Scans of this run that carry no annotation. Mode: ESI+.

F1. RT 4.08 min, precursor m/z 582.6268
mz_values = [70.0314,84.0140,102.0255,110.0439,120.0556,129.0769,136.0512,166.0677,169.1124,197.1110,217.1159,226.1376,263.1256,264.1227,266.1474,301.0619,326.1601,371.6812,377.1881,395.1934,526.2416,558.0110]
intensity_values = [19,8,13,36,12,27,18,10,22,21,12,17,100,10,15,9,14,11,11,9,9,15]

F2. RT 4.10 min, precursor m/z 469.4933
mz_values = [70.0320,84.0498,102.0276,110.0437,115.0598,120.0544,129.0769,130.9772,136.0510,166.0646,169.1118,195.0941,197.1089,217.1147,226.1388,231.1083,245.1119,254.1364,263.1256,264.1294,266.1481,389.2092]
intensity_values = [69,32,24,37,20,58,55,18,50,19,44,13,20,33,62,46,20,21,100,18,35,22]

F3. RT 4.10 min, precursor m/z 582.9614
mz_values = [70.0321,84.0490,102.0259,110.0433,115.0589,120.0521,129.0759,136.0508,143.0578,166.0640,169.1130,183.1315,217.1190,226.1392,227.0864,245.1146,263.1250,264.1281,266.1466,326.1625,526.2559,558.0180]
intensity_values = [20,10,8,27,8,11,24,18,7,14,28,8,12,33,9,8,100,9,7,7,12,22]

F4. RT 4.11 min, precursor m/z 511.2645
mz_values = [70.0325,84.0493,102.0257,110.0444,115.0593,120.0545,127.0630,129.0770,136.0516,155.0632,166.0638,169.1115,197.1099,217.1165,226.1376,231.1042,245.1152,263.1229,264.1262,266.1476,326.1595,354.2000]
intensity_values = [44,16,15,23,17,27,11,60,38,12,17,30,14,22,44,18,11,100,18,23,15,11]

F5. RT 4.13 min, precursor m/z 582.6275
mz_values = [70.0313,84.0498,86.0660,110.0431,116.0426,120.0534,129.0781,143.0549,166.0655,169.1118,171.0551,197.1084,217.1140,226.1370,263.1250,264.1260,266.1490,371.6833,389.2101,395.1961,558.0114,580.2885]
intensity_values = [39,11,17,42,11,23,31,13,14,38,13,16,10,26,100,20,15,10,12,13,17,14]

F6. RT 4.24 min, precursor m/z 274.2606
mz_values = [70.0327,71.0533,88.0451,91.0243,106.0572,117.0424,129.0410,130.9758,155.0628,179.0874,191.0685,204.0741,218.0952,230.2240,235.1502,256.2495,257.2500,274.2602]
intensity_values = [4,2,9,3,7,5,3,5,4,2,3,3,3,2,3,26,5,100]

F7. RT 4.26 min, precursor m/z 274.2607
mz_values = [88.0442,102.0620,106.0562,117.0438,129.0461,155.0628,179.0674,179.0830,191.0668,204.0691,218.0923,230.2314,233.1154,235.1526,256.2487,257.2539,274.2610]
intensity_values = [17,4,4,5,3,4,5,5,3,4,4,4,3,4,17,5,100]

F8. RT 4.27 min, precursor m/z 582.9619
mz_values = [70.0317,84.0490,86.0656,110.0436,120.0559,129.0762,136.0503,155.0590,169.1116,197.1108,209.0746,217.1156,226.1394,263.1247,264.1273,266.1458,326.1630,377.1861,389.2088,395.1944,558.0133,580.2935]
intensity_values = [19,15,12,36,20,28,15,16,20,12,11,16,24,100,21,14,18,11,12,13,24,11]

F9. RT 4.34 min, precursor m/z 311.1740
mz_values = [108.9991,111.0155,119.0606,125.0340,130.9757,148.9886,153.0317,163.0874,181.0303,181.1024,191.0866,192.0923,209.0988,210.1034,237.0960]
intensity_values = [5,8,3,6,10,7,23,7,4,7,15,4,100,15,11]

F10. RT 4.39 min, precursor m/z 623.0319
mz_values = [269.9232,287.9354,289.9308,290.9156,291.9268,329.9494,331.9442,333.9403,351.9508,353.9464,373.9567,393.9642,413.9712,415.9659,455.9827,457.9783,475.9895,477.9852,540.0042,541.0057,558.0140,623.0320]
intensity_values = [6,4,8,4,5,4,14,4,11,4,5,25,16,15,21,7,25,39,100,9,31,79]

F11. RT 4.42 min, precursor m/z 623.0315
mz_values = [125.9659,269.9232,287.9352,289.9307,290.9160,291.9264,311.9369,331.9438,351.9516,353.9475,373.9563,393.9637,413.9702,415.9659,455.9829,457.9802,475.9896,477.9853,540.0038,541.0065,558.0144,623.0316]
intensity_values = [5,5,5,8,5,5,5,13,10,5,5,26,17,15,21,6,26,41,100,11,32,83]

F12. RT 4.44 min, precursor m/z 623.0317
mz_values = [269.9238,287.9354,289.9308,290.9150,291.9261,329.9478,331.9447,351.9507,353.9472,373.9564,393.9633,395.9588,413.9710,415.9657,455.9827,457.9783,475.9899,477.9848,540.0035,541.0058,558.0151,623.0316]
intensity_values = [6,5,7,6,5,5,14,10,6,5,26,5,16,14,20,7,23,40,100,10,34,80]

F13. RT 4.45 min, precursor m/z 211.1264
mz_values = [70.0320,72.0114,86.0653,92.9915,98.0313,111.9983,114.0639,127.0596,130.9771,138.1033,139.1051,146.9984,148.9890,153.0428,154.0506,155.1325,166.0997,167.1342,183.1300,211.1259]
intensity_values = [64,5,18,6,54,6,30,8,5,100,6,4,5,6,95,10,5,6,37,68]

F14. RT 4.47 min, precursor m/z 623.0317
mz_values = [269.9236,287.9355,289.9314,290.9149,291.9263,329.9480,331.9442,351.9510,353.9468,373.9563,393.9634,413.9709,415.9667,455.9818,457.9776,475.9890,477.9849,478.9818,540.0038,541.0052,558.0149,623.0312]
intensity_values = [6,5,8,6,5,5,15,9,6,5,26,16,13,22,6,23,42,4,100,10,36,81]

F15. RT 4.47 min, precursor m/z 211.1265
mz_values = [68.0159,70.0310,86.0659,92.9904,98.0316,112.0000,114.0634,122.9984,127.0622,138.1033,148.9909,153.0420,154.0508,155.0563,155.1315,166.1004,167.1345,183.1287,194.0956,211.1253]
intensity_values = [5,56,30,5,90,5,26,5,11,55,5,24,100,12,14,8,5,44,12,84]

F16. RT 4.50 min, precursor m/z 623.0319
mz_values = [269.9237,287.9346,289.9308,290.9151,291.9264,329.9474,331.9440,351.9510,353.9476,373.9559,393.9630,395.9594,413.9703,415.9659,455.9825,457.9795,475.9893,477.9850,540.0040,541.0058,558.0142,623.0311]
intensity_values = [5,4,9,5,5,5,15,10,5,5,25,5,16,14,22,6,24,39,100,9,32,78]

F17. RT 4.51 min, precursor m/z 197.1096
mz_values = [70.0317,72.0488,98.0308,98.9468,100.0466,111.9985,116.9588,124.0858,124.9928,126.0153,132.9332,137.0476,141.1143,153.0433,154.0508,155.0542,169.1120,180.0836,195.0918,197.1100]
intensity_values = [36,18,53,37,8,6,12,51,8,5,11,8,18,20,100,5,25,11,8,34]

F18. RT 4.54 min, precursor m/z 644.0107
mz_values = [70.0356,84.0487,86.0653,110.0432,115.0612,120.0524,129.0761,130.9758,135.0596,143.0596,167.0020,171.0541,183.1316,186.1041,197.1111,263.1234,416.2211,437.1865,438.1898,439.1931,644.0150]
intensity_values = [5,5,4,4,5,6,4,5,5,6,5,11,5,4,5,6,4,100,20,5,27]

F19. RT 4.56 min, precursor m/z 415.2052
mz_values = [91.0241,107.0571,119.0590,120.0621,135.0558]
intensity_values = [5,10,100,12,10]

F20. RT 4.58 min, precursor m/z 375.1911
mz_values = [126.9954,154.9939,179.0325,194.0563,195.0647,211.0610,287.0963,302.1213,315.1277,319.1258,320.1273,343.1638,344.1664,345.1641,358.1870,359.1906,360.1892,375.1907]
intensity_values = [3,5,9,3,5,20,4,8,3,11,4,69,16,4,97,28,6,100]

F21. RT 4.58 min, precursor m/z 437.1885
mz_values = [70.0320,84.0496,110.0436,120.0535,129.0762,136.0495,155.0721,211.1287,226.1405,231.1099,266.1458,274.1367,303.1097,375.1861,377.1815,389.2058,397.1726,398.1760,399.1750,415.1820,416.1866,437.1877]
intensity_values = [3,4,6,5,5,4,2,2,3,2,2,2,2,3,3,2,53,13,3,10,3,100]

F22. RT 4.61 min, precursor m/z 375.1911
mz_values = [126.9953,130.9772,148.9883,179.0328,195.0646,211.0604,287.0976,302.1220,319.1247,343.1638,344.1663,345.1632,358.1873,359.1906,360.1868,375.1912]
intensity_values = [3,4,3,9,3,19,4,6,12,83,18,3,100,29,5,83]

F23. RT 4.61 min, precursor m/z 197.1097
mz_values = [70.0318,72.0478,84.0491,95.0206,98.0307,98.9468,100.0472,116.9618,121.0013,124.0877,125.0899,127.0607,130.9749,132.9322,141.1148,150.9436,152.0838,153.0457,154.0508,155.0562,169.1115,197.1101]
intensity_values = [31,8,5,7,59,17,9,9,8,31,5,4,12,5,8,4,6,18,100,9,31,26]

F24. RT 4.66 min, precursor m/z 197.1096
mz_values = [70.0321,72.0479,98.0308,98.9454,100.0476,111.9985,116.9603,121.0042,124.0871,124.9964,125.0914,126.0523,130.9723,141.1152,150.9450,153.0436,154.0506,155.0575,155.9549,169.1130,170.1161,197.1079]
intensity_values = [57,15,60,30,10,17,10,8,48,6,7,10,5,13,10,21,100,6,5,25,7,21]

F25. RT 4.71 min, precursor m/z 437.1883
mz_values = [70.0320,110.0435,119.0237,120.0543,129.0777,130.9759,136.0497,226.1393,229.1381,231.1069,248.1358,255.1358,263.1338,303.1073,313.1647,395.1920,437.1863]
intensity_values = [11,14,5,13,13,12,13,7,6,4,4,4,4,13,4,4,100]

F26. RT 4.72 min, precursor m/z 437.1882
mz_values = [70.0315,98.9535,110.0440,120.0526,129.0763,130.9758,136.0522,166.9560,197.1115,217.1161,226.1380,229.1367,245.1145,253.0959,254.1388,274.1404,303.1074,320.1539,389.2112,437.1872]
intensity_values = [27,7,15,6,12,12,10,6,6,10,9,5,7,8,8,9,10,8,6,100]

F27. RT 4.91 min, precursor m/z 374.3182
mz_values = [112.9621,130.9757,148.9889,166.9986,223.0373,255.2170,256.2231,318.2278]
intensity_values = [5,19,12,4,6,100,17,6]

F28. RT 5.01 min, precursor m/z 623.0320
mz_values = [269.9241,287.9353,289.9303,290.9158,329.9489,331.9440,333.9397,351.9514,353.9451,373.9563,393.9639,395.9595,413.9711,415.9663,455.9839,457.9781,475.9900,477.9849,540.0041,541.0063,558.0146,623.0313]
intensity_values = [6,5,10,6,5,13,5,10,5,5,26,5,15,15,20,7,25,42,100,10,35,84]

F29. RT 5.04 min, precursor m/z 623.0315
mz_values = [125.9654,269.9242,289.9317,290.9146,291.9275,329.9493,331.9429,351.9513,353.9462,373.9559,393.9632,395.9593,413.9712,415.9662,455.9819,457.9776,475.9903,477.9850,540.0037,541.0051,558.0153,623.0317]
intensity_values = [4,4,7,5,5,4,13,10,5,5,25,5,16,14,22,7,23,38,100,10,35,83]

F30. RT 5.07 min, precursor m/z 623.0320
mz_values = [269.9228,287.9348,289.9312,290.9143,329.9484,331.9438,349.9552,351.9514,353.9474,373.9567,393.9645,395.9597,413.9698,415.9657,455.9821,457.9784,475.9893,477.9850,540.0040,541.0063,558.0146,623.0314]
intensity_values = [5,5,9,5,5,14,4,10,6,5,27,5,17,15,23,7,26,40,100,8,32,76]

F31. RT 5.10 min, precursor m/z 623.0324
mz_values = [269.9231,287.9354,289.9305,290.9156,291.9254,329.9482,331.9443,351.9515,353.9467,373.9572,393.9640,395.9607,413.9706,415.9659,455.9819,457.9785,475.9888,477.9859,540.0042,541.0070,558.0154,623.0317]
intensity_values = [6,6,9,6,5,5,15,10,5,5,25,5,17,14,23,7,26,39,100,9,30,73]

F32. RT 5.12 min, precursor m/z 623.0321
mz_values = [269.9234,274.9193,289.9322,290.9156,329.9474,331.9436,333.9387,351.9506,353.9470,373.9555,393.9630,395.9603,413.9710,415.9655,455.9831,457.9785,475.9893,477.9856,540.0040,541.0063,558.0154,623.0308]
intensity_values = [6,5,9,5,5,14,6,10,5,5,25,5,16,15,22,7,26,41,100,9,34,79]

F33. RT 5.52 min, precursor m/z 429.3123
mz_values = [309.2663,310.2737,311.2801,429.3127]
intensity_values = [11,4,7,100]

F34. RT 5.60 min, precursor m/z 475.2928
mz_values = [104.9642,147.0952,251.0319,252.0343,307.0961,308.0992,309.1060,363.1631,364.1686,365.1732,419.2243,473.3408]
intensity_values = [4,5,100,14,72,13,4,72,11,3,4,7]

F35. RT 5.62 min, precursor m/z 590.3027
mz_values = [244.0680,311.2831,312.2874,313.2911,510.3437,519.2585,520.2670]
intensity_values = [4,100,42,4,5,11,4]

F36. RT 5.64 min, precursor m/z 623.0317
mz_values = [125.9655,269.9229,274.9191,289.9314,290.9155,291.9255,331.9436,333.9409,351.9510,353.9495,373.9550,393.9632,413.9701,415.9659,455.9822,457.9775,475.9890,477.9858,540.0036,541.0077,558.0159,623.0312]
intensity_values = [5,5,4,9,6,5,15,5,10,5,5,27,16,14,22,6,23,39,100,9,32,81]

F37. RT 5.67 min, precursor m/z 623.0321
mz_values = [125.9657,269.9237,287.9359,289.9320,290.9144,331.9439,333.9391,351.9502,353.9474,373.9548,393.9635,395.9586,413.9703,415.9655,455.9820,457.9786,475.9893,477.9849,540.0038,541.0078,558.0148,623.0311]
intensity_values = [5,5,5,9,6,15,5,12,5,6,28,5,18,14,24,8,24,41,100,9,33,83]

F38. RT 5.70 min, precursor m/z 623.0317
mz_values = [269.9241,287.9344,289.9304,290.9147,311.9362,331.9437,351.9505,353.9474,393.9638,395.9583,413.9704,415.9657,455.9827,457.9786,475.9901,477.9851,540.0037,541.0068,558.0153,619.4415,620.4407,623.0317]
intensity_values = [5,4,7,5,4,14,8,5,23,5,17,14,23,8,25,40,100,9,35,5,5,96]

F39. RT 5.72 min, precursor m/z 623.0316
mz_values = [125.9657,269.9238,289.9315,290.9148,291.9268,329.9483,331.9439,351.9510,353.9466,373.9552,391.9694,393.9630,413.9701,415.9666,455.9825,457.9784,475.9897,477.9849,540.0031,541.0052,558.0152,623.0310]
intensity_values = [5,5,8,5,5,5,14,11,5,5,5,28,17,14,24,7,25,40,100,9,34,81]

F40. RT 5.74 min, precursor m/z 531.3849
mz_values = [102.0627,251.0315,307.0980,311.2825,312.2847,363.1619,364.1673,408.3391,419.2271,475.2909,531.3848]
intensity_values = [1,5,9,5,1,17,4,2,2,1,100]

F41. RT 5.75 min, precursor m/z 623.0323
mz_values = [269.9246,287.9368,289.9305,290.9163,329.9476,331.9436,351.9513,353.9475,373.9553,393.9633,395.9598,413.9704,415.9649,455.9815,457.9799,475.9888,477.9851,478.9828,540.0037,541.0070,558.0143,623.0317]
intensity_values = [4,4,8,5,5,15,10,5,5,24,4,15,15,19,6,24,40,4,100,9,34,85]

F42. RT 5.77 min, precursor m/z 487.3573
mz_values = [251.0319,307.0973,361.3520,363.1635,485.1096,487.3561]
intensity_values = [2,2,2,4,11,100]

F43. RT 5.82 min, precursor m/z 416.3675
mz_values = [88.0434,109.0726,114.0643,132.0772,133.0801,150.0892,251.0340,283.2518,297.2669,311.2831,312.2866,416.3658]
intensity_values = [5,4,12,69,8,9,4,6,4,100,22,9]

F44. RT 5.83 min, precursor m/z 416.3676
mz_values = [70.0328,95.0565,114.0636,132.0766,133.0803,150.0911,251.0368,283.2512,297.2647,311.2825,312.2874,313.2870,416.3652]
intensity_values = [5,4,10,88,13,7,4,3,7,100,23,5,11]

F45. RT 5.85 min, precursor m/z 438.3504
mz_values = [114.0639,132.0771,133.0808,229.1385,438.3498]
intensity_values = [4,69,4,5,100]

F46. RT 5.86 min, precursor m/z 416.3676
mz_values = [84.0499,88.0443,114.0636,132.0768,133.0809,150.0902,251.0349,297.2691,311.2839,312.2869,416.3670]
intensity_values = [4,5,13,62,6,5,3,4,100,19,16]

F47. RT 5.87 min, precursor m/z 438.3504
mz_values = [132.0768,133.0790,438.3495]
intensity_values = [93,5,100]

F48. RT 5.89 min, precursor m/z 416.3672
mz_values = [88.0455,95.0568,114.0637,132.0766,133.0803,150.0883,251.0277,311.2827,312.2872,313.2860,416.3665]
intensity_values = [4,3,12,68,6,8,4,100,25,3,12]

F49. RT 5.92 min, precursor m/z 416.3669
mz_values = [114.0627,132.0764,133.0798,150.0900,251.0348,311.2837,312.2889,414.2848,416.3687]
intensity_values = [11,65,8,12,5,100,26,6,15]

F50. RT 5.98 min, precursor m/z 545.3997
mz_values = [80.9152,545.4005]
intensity_values = [2,100]

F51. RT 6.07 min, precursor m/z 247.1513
mz_values = [70.0326,83.0295,98.0295,98.9456,103.0238,107.0328,120.0530,124.0607,125.0629,148.0648,154.0513,165.0912]
intensity_values = [5,5,6,5,3,5,11,100,5,21,7,10]

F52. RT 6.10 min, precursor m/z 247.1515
mz_values = [70.0315,98.0311,120.0548,124.0613,125.0602,148.0626,153.0438,154.0505,165.0894]
intensity_values = [4,4,14,100,4,19,4,7,4]

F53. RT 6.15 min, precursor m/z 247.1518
mz_values = [83.0270,91.0253,98.0304,107.0310,120.0547,124.0612,125.0648,148.0637,154.0497,165.0909,189.0951]
intensity_values = [5,4,4,7,9,100,8,28,10,7,4]

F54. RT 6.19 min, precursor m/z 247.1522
mz_values = [98.0298,107.0332,120.0534,124.0613,148.0639,153.0436,154.0537,165.0959]
intensity_values = [6,4,14,100,30,6,12,6]

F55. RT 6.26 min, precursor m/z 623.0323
mz_values = [269.9240,287.9348,289.9319,290.9146,291.9252,329.9494,331.9434,333.9389,351.9510,353.9461,373.9547,393.9629,413.9711,415.9659,455.9819,457.9784,475.9897,477.9850,540.0035,541.0068,558.0140,623.0315]
intensity_values = [6,5,10,5,5,5,16,5,11,6,6,24,16,16,23,6,26,43,100,10,34,83]

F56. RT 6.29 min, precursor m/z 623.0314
mz_values = [269.9232,289.9300,290.9156,329.9474,331.9432,333.9407,351.9508,353.9443,373.9539,393.9636,413.9698,415.9663,455.9825,457.9774,475.9895,477.9846,478.9813,540.0040,541.0068,558.0149,559.0161,623.0314]
intensity_values = [6,8,5,6,13,4,12,5,5,25,15,15,22,6,21,36,4,100,9,34,4,87]

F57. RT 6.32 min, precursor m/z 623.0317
mz_values = [125.9658,269.9232,289.9297,290.9175,291.9262,311.9368,331.9440,349.9568,351.9521,353.9465,393.9637,395.9603,413.9709,415.9662,455.9833,457.9805,475.9892,477.9851,540.0037,541.0052,558.0148,623.0311]
intensity_values = [4,6,8,4,4,4,14,4,10,5,22,5,16,13,19,7,26,40,100,12,34,85]

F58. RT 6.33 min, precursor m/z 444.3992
mz_values = [158.9399,172.9576,311.2841,312.2873,325.2999,326.3033,444.3992]
intensity_values = [4,4,100,31,20,5,6]

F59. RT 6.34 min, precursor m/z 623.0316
mz_values = [125.9663,269.9235,289.9309,290.9158,291.9259,329.9479,331.9433,351.9513,353.9471,373.9580,393.9637,395.9603,413.9696,415.9660,455.9828,457.9804,475.9891,477.9846,540.0035,541.0056,558.0159,623.0311]
intensity_values = [4,6,7,5,5,5,12,9,5,5,24,5,16,15,19,6,25,38,100,9,33,86]

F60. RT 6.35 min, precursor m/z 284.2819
mz_values = [83.0528,88.0453,95.0557,102.0631,116.0794,214.2001,284.2821]
intensity_values = [3,5,3,11,3,3,100]

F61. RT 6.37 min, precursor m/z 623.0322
mz_values = [269.9250,289.9309,290.9158,291.9263,329.9467,331.9429,351.9506,353.9448,373.9578,393.9639,395.9607,411.9734,413.9707,415.9667,455.9828,457.9794,475.9897,477.9848,540.0043,541.0078,558.0147,623.0310]
intensity_values = [5,8,5,5,4,15,8,5,5,25,4,4,16,13,21,7,24,38,100,10,33,84]

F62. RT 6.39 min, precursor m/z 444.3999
mz_values = [90.9470,311.2842,312.2854,325.3006,444.4052]
intensity_values = [7,100,30,7,10]

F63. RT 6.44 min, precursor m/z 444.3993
mz_values = [311.2829,312.2857,313.2924,325.3001,444.4024]
intensity_values = [100,31,4,10,5]

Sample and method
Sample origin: Propionibacterium sp.
MS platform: impact HD
Material: culture extract of skin isolate
Extract: SPE HLB, 100% MeOH elution
Setting: human skin isolate
Medium: TSB
Title: Human Skin Microbiome Isolates
Tags: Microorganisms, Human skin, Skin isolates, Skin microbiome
